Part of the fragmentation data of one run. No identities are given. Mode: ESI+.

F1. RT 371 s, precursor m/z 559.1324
559.131=100|301.210=11|357.067=10|519.266=9|223.064=8|237.114=7|299.064=7|107.968=6|226.055=6|301.068=6

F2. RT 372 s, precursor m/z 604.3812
604.384=100|602.367=27|519.257=16|520.270=13|548.315=8|176.065=6|107.967=5|237.107=4|277.922=4

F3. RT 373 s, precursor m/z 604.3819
604.383=100|602.370=18|519.257=11|548.318=7|546.299=5|107.968=4|520.259=2|523.330=2|338.109=2

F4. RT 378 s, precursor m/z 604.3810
604.382=100|602.371=25|519.262=24|520.258=11|107.966=11|137.060=8|176.066=7|548.316=6|261.135=5|227.102=5

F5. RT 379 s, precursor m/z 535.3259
535.325=100|363.172=18|282.278=14|497.278=10|307.111=6|364.178=6|107.967=4|498.282=4|479.263=4|184.889=3

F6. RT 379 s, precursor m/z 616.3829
616.382=100|540.004=58|558.015=29|477.990=26|393.971=21|560.320=18|415.972=16|475.995=11|413.979=9|455.992=8

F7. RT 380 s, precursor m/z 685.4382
685.434=100|622.028=18|519.259=9|107.965=9|209.945=5

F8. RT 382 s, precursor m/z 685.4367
685.437=100|519.258=8|107.968=8|622.031=6|176.068=6|683.421=5|175.032=4

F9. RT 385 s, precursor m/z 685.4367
685.437=100|519.263=7|622.033=7|623.030=4|202.082=4|524.488=4

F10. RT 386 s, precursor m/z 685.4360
685.435=100|622.024=11|519.275=7|195.105=4|253.144=4|255.121=4|107.965=4

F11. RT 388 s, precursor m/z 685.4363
685.436=100|519.260=6|192.946=6|107.967=5|622.026=3|683.437=3

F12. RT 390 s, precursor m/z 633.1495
633.152=100|357.071=10|355.071=9|225.061=7|300.066=6|223.067=5|299.066=5|301.054=5|184.894=4|358.061=4

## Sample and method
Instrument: impact HD
Material: culture medium
Setting: anaerobic
Time: 48 h
Run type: medium control
Treatment: reference chemical compound mix
Medium: diluted BHI
Extract: methanol-water (1:1)
Project: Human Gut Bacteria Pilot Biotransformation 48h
